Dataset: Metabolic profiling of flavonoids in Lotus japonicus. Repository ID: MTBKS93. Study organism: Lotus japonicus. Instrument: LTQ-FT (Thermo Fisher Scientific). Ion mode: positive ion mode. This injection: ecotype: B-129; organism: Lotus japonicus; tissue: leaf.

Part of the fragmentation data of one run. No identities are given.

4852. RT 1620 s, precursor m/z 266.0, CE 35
(249.0 100)

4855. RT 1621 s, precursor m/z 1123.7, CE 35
(1107.7 5);
(1106.7 14);
(1105.7 26);
(1095.7 3);
(1067.6 19);
(1066.6 58);
(1065.6 100);
(1038.7 3);
(1037.6 3);
(995.6 4);
(994.6 6);
(863.4 3)

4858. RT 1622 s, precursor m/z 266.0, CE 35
(249.0 100)

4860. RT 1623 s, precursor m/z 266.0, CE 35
(249.0 100)

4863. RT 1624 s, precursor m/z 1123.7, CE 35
(1107.6 5);
(1106.6 16);
(1105.7 21);
(1095.6 4);
(1067.6 19);
(1066.6 60);
(1065.6 100);
(1038.5 2);
(1037.6 4);
(995.5 3);
(994.5 7);
(863.4 3)

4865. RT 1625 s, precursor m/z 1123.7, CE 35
(1107.8 5);
(1106.7 17);
(1105.6 25);
(1095.6 4);
(1067.7 22);
(1066.6 65);
(1065.6 100);
(1038.7 2);
(1037.7 3);
(995.6 5);
(994.6 9);
(898.6 2);
(863.5 3)

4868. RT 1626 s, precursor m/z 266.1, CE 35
(249.0 100)

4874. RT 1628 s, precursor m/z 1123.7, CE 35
(1107.7 5);
(1106.7 15);
(1105.7 25);
(1095.7 3);
(1067.6 19);
(1066.7 58);
(1065.6 100);
(1038.6 3);
(1037.7 4);
(996.5 2);
(995.6 5);
(994.5 5);
(898.5 2);
(863.4 2)

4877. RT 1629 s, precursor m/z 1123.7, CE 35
(1107.6 5);
(1106.6 16);
(1105.6 24);
(1096.6 3);
(1095.6 3);
(1067.6 20);
(1066.6 63);
(1065.6 100);
(1038.7 3);
(1037.6 4);
(995.7 4);
(994.5 8);
(948.7 2);
(863.6 3)

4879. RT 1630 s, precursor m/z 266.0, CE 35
(249.0 100)

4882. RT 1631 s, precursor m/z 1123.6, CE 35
(1107.7 4);
(1106.6 18);
(1105.7 24);
(1096.7 3);
(1095.7 3);
(1067.6 21);
(1066.6 58);
(1065.6 100);
(1038.5 3);
(1037.6 3);
(995.6 6);
(994.6 8);
(898.7 3);
(863.3 3)

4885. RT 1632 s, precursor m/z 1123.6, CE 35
(1107.8 6);
(1106.6 14);
(1105.6 23);
(1095.6 3);
(1067.6 18);
(1066.6 58);
(1065.6 100);
(1038.8 2);
(1037.7 4);
(995.6 5);
(994.5 6);
(898.7 2);
(863.4 3)

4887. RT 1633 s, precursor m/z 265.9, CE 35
(249.0 100)

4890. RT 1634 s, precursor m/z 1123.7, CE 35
(1107.7 5);
(1106.7 17);
(1105.7 22);
(1096.7 2);
(1095.8 3);
(1067.7 20);
(1066.6 61);
(1065.6 100);
(1038.7 3);
(1037.6 4);
(995.5 4);
(994.5 7)

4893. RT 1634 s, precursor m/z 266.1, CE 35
(249.0 100)

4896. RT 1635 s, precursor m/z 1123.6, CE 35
(1107.7 6);
(1106.7 16);
(1105.7 22);
(1096.6 3);
(1095.5 3);
(1067.6 21);
(1066.6 69);
(1065.6 100);
(1037.7 3);
(995.5 4);
(994.6 8)

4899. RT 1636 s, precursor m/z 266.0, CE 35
(249.0 100)

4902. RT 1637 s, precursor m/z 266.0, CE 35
(249.1 100)

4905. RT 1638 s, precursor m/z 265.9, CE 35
(249.1 100)

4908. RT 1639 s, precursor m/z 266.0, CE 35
(249.0 100)

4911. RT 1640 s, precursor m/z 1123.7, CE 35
(1107.7 5);
(1106.7 17);
(1105.6 23);
(1096.7 3);
(1095.7 3);
(1067.8 19);
(1066.7 67);
(1065.6 100);
(1038.5 3);
(1037.5 3);
(995.6 5);
(994.6 10);
(863.4 3)

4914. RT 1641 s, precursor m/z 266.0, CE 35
(249.1 100)

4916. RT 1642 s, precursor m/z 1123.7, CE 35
(1107.7 6);
(1106.7 14);
(1105.6 23);
(1095.6 2);
(1067.6 19);
(1066.7 58);
(1065.6 100);
(1038.7 2);
(1037.6 3);
(995.6 3);
(994.7 6)

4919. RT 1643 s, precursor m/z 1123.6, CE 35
(1107.8 4);
(1106.7 15);
(1105.6 23);
(1095.6 3);
(1067.8 16);
(1066.6 62);
(1065.6 100);
(1038.7 3);
(1037.7 3);
(995.6 4);
(994.6 7)

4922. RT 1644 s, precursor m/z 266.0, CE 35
(249.1 100)

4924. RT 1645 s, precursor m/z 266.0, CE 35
(249.1 100)

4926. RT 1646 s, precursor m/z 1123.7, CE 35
(1107.8 5);
(1106.7 15);
(1105.6 24);
(1095.6 4);
(1067.6 17);
(1066.6 55);
(1065.7 100);
(1038.7 3);
(1037.7 3);
(995.6 5);
(994.6 6);
(863.4 3)

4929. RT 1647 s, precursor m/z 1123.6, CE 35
(1107.7 6);
(1106.6 17);
(1105.7 28);
(1096.6 3);
(1095.7 4);
(1067.7 21);
(1066.7 70);
(1065.6 100);
(1038.6 3);
(1037.6 5);
(995.6 6);
(994.6 6);
(863.5 3)

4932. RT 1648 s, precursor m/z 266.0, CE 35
(249.0 100)

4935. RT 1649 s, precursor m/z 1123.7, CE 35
(1107.7 6);
(1106.6 17);
(1105.6 24);
(1096.8 2);
(1095.6 4);
(1067.7 19);
(1066.6 59);
(1065.6 100);
(1037.7 4);
(995.7 4);
(994.5 7)

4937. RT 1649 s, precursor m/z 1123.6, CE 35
(1107.8 5);
(1106.7 15);
(1105.6 24);
(1096.6 2);
(1095.5 3);
(1067.6 19);
(1066.6 55);
(1065.6 100);
(1038.6 3);
(1037.7 3);
(995.6 4);
(994.6 6);
(898.5 2);
(863.5 3)

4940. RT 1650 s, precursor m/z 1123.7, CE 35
(1107.8 5);
(1106.7 17);
(1105.6 24);
(1095.6 3);
(1067.6 21);
(1066.6 62);
(1065.6 100);
(1038.7 3);
(1037.7 4);
(995.7 5);
(994.6 7);
(898.5 2);
(863.5 2)

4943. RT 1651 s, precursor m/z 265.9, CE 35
(249.1 100)

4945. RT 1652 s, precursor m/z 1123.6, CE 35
(1107.8 5);
(1106.7 17);
(1105.7 24);
(1096.7 2);
(1095.7 4);
(1067.7 17);
(1066.6 60);
(1065.6 100);
(1038.7 3);
(1037.6 4);
(995.5 4);
(994.6 8);
(863.5 2)

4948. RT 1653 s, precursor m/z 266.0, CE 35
(249.1 100)

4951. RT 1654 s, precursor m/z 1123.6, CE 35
(1107.8 4);
(1106.7 13);
(1105.6 22);
(1096.6 2);
(1095.6 3);
(1067.6 18);
(1066.6 60);
(1065.6 100);
(1038.6 2);
(1037.6 5);
(995.6 4);
(994.6 7);
(863.5 2)

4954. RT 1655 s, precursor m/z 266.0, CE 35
(249.1 100)

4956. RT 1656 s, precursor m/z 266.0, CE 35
(249.1 100)

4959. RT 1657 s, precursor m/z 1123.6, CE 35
(1107.6 6);
(1106.7 15);
(1105.6 21);
(1095.6 4);
(1067.8 18);
(1066.7 60);
(1065.6 100);
(1038.6 2);
(1037.6 3);
(995.5 5);
(994.5 7);
(898.4 2);
(863.4 2)

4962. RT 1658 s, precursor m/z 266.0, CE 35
(249.1 100)

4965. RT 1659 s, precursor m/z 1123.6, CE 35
(1107.7 5);
(1106.7 16);
(1105.6 23);
(1096.7 3);
(1095.6 3);
(1067.6 19);
(1066.6 60);
(1065.6 100);
(1037.7 3);
(995.5 5);
(994.6 8);
(898.5 2)

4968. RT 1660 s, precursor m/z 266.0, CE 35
(249.0 100)

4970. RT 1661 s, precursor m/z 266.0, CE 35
(249.1 100)

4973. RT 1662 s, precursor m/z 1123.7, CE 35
(1107.7 5);
(1106.7 15);
(1105.7 25);
(1096.7 2);
(1095.7 2);
(1067.7 20);
(1066.6 57);
(1065.6 100);
(1038.6 3);
(1037.6 3);
(995.6 4);
(994.6 7);
(898.5 3)

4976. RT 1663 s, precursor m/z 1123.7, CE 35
(1107.7 4);
(1106.6 16);
(1105.6 21);
(1096.7 2);
(1095.7 4);
(1067.7 20);
(1066.7 63);
(1065.6 100);
(1038.7 3);
(1037.6 4);
(995.6 4);
(994.6 8)

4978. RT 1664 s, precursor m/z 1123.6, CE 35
(1107.8 5);
(1106.6 15);
(1105.7 23);
(1096.6 3);
(1095.6 4);
(1067.7 18);
(1066.6 63);
(1065.6 100);
(1038.7 3);
(1037.7 4);
(995.7 4);
(994.6 7);
(863.5 2)

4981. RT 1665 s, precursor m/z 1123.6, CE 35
(1107.7 6);
(1106.6 18);
(1105.6 22);
(1096.7 3);
(1095.6 3);
(1067.7 18);
(1066.6 60);
(1065.6 100);
(1038.7 2);
(1037.7 4);
(995.6 5);
(994.6 6);
(863.6 2)

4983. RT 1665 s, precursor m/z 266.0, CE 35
(249.0 100)

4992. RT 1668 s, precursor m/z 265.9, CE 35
(249.0 100)

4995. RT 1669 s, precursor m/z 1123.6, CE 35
(1107.8 5);
(1106.7 16);
(1105.7 22);
(1096.6 3);
(1095.7 4);
(1067.6 18);
(1066.6 63);
(1065.7 100);
(1038.7 3);
(1037.7 3);
(995.6 5);
(994.6 8);
(863.5 3)

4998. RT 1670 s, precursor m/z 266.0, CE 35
(249.0 100);
(103.1 2);
(102.0 2)

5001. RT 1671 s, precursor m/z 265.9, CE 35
(249.0 100);
(103.1 3);
(102.0 4)

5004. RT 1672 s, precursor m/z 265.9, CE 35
(249.1 100);
(103.1 4);
(102.0 5)

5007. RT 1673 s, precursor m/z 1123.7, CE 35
(1107.8 6);
(1106.7 16);
(1105.7 23);
(1096.7 3);
(1095.6 4);
(1067.6 20);
(1066.6 60);
(1065.7 100);
(1038.7 2);
(1037.6 4);
(995.6 5);
(994.6 9);
(863.4 3)

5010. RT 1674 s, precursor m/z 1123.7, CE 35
(1107.8 5);
(1106.7 15);
(1105.7 21);
(1096.7 2);
(1095.7 4);
(1067.6 19);
(1066.7 60);
(1065.7 100);
(1038.6 3);
(1037.6 3);
(995.6 5);
(994.6 8);
(898.6 2);
(863.4 2)

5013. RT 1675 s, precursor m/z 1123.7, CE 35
(1107.8 5);
(1106.7 15);
(1105.7 24);
(1096.7 2);
(1095.6 4);
(1067.6 21);
(1066.7 61);
(1065.7 100);
(1038.7 4);
(1037.6 3);
(995.5 5);
(994.5 8);
(898.7 2);
(863.5 3)

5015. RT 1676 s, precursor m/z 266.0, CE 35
(249.1 100);
(103.1 6);
(102.0 8)

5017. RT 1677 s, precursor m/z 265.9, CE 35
(249.0 100);
(103.0 8);
(102.0 9)

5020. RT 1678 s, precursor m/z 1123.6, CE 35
(1107.8 6);
(1106.7 12);
(1105.7 22);
(1095.7 3);
(1067.6 19);
(1066.6 58);
(1065.7 100);
(1038.6 3);
(1037.5 3);
(995.6 4);
(994.6 5)

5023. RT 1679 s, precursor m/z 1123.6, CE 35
(1107.7 5);
(1106.6 14);
(1105.6 24);
(1095.6 4);
(1067.6 19);
(1066.6 59);
(1065.6 100);
(1038.7 2);
(1037.8 4);
(995.6 4);
(994.6 7);
(898.5 2);
(863.5 3)

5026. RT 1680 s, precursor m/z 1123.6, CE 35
(1107.7 4);
(1106.7 15);
(1105.7 21);
(1096.7 2);
(1095.7 3);
(1067.6 17);
(1066.6 57);
(1065.7 100);
(1037.6 3);
(995.6 5);
(994.6 7);
(864.5 2)

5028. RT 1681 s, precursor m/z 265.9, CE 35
(249.0 100);
(103.0 4);
(102.0 5)

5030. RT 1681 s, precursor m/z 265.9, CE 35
(249.2 100);
(103.1 3);
(102.1 4)

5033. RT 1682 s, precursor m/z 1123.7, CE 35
(1107.6 4);
(1106.7 16);
(1105.6 24);
(1096.6 3);
(1095.7 3);
(1067.6 20);
(1066.6 63);
(1065.6 100);
(1038.6 3);
(1037.6 3);
(995.6 5);
(994.6 8);
(898.6 2);
(863.5 3)

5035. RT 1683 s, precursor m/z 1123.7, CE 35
(1107.7 5);
(1106.7 16);
(1105.6 21);
(1096.6 2);
(1095.6 4);
(1067.6 20);
(1066.6 68);
(1065.6 100);
(1038.5 2);
(1037.6 4);
(995.6 4);
(994.6 8);
(898.6 2);
(863.4 3)

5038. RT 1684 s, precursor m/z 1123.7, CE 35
(1107.8 6);
(1106.7 15);
(1105.6 25);
(1095.6 4);
(1067.6 22);
(1066.6 62);
(1065.6 100);
(1037.6 3);
(995.7 5);
(994.6 8);
(863.5 3)

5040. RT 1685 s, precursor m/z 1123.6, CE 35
(1107.7 5);
(1106.7 15);
(1105.6 22);
(1095.7 4);
(1067.7 18);
(1066.6 58);
(1065.6 100);
(1038.7 3);
(1037.6 3);
(995.5 4);
(994.5 5);
(863.4 3)

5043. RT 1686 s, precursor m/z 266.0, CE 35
(249.0 100)

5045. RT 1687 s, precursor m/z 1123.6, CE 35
(1107.8 7);
(1106.6 16);
(1105.7 25);
(1096.6 3);
(1095.5 4);
(1067.7 20);
(1066.6 60);
(1065.6 100);
(1038.6 3);
(1037.6 3);
(995.6 4);
(994.6 7);
(863.5 3)

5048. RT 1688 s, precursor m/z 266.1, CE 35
(249.1 100)

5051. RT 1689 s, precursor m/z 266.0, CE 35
(249.1 100)

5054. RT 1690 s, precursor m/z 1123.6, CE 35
(1107.6 6);
(1106.6 17);
(1105.6 23);
(1095.6 4);
(1067.6 20);
(1066.6 62);
(1065.6 100);
(1038.6 2);
(1037.6 4);
(995.6 4);
(994.5 7);
(863.4 3)

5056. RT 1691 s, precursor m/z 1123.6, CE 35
(1107.8 5);
(1106.7 15);
(1105.6 23);
(1096.6 2);
(1095.6 4);
(1067.7 19);
(1066.6 60);
(1065.7 100);
(1038.6 3);
(1037.6 3);
(995.6 4);
(994.6 8);
(898.5 2)

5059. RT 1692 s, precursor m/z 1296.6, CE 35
(1281.1 19);
(1280.3 30);
(1279.2 15);
(1278.0 100);
(1276.4 27);
(1274.9 27);
(1273.5 18);
(1272.1 24);
(1269.9 25);
(1267.1 16);
(1265.4 16);
(1264.2 10);
(1262.6 11);
(1260.0 10);
(1255.1 12);
(1248.1 12);
(1170.7 10);
(1044.1 14)
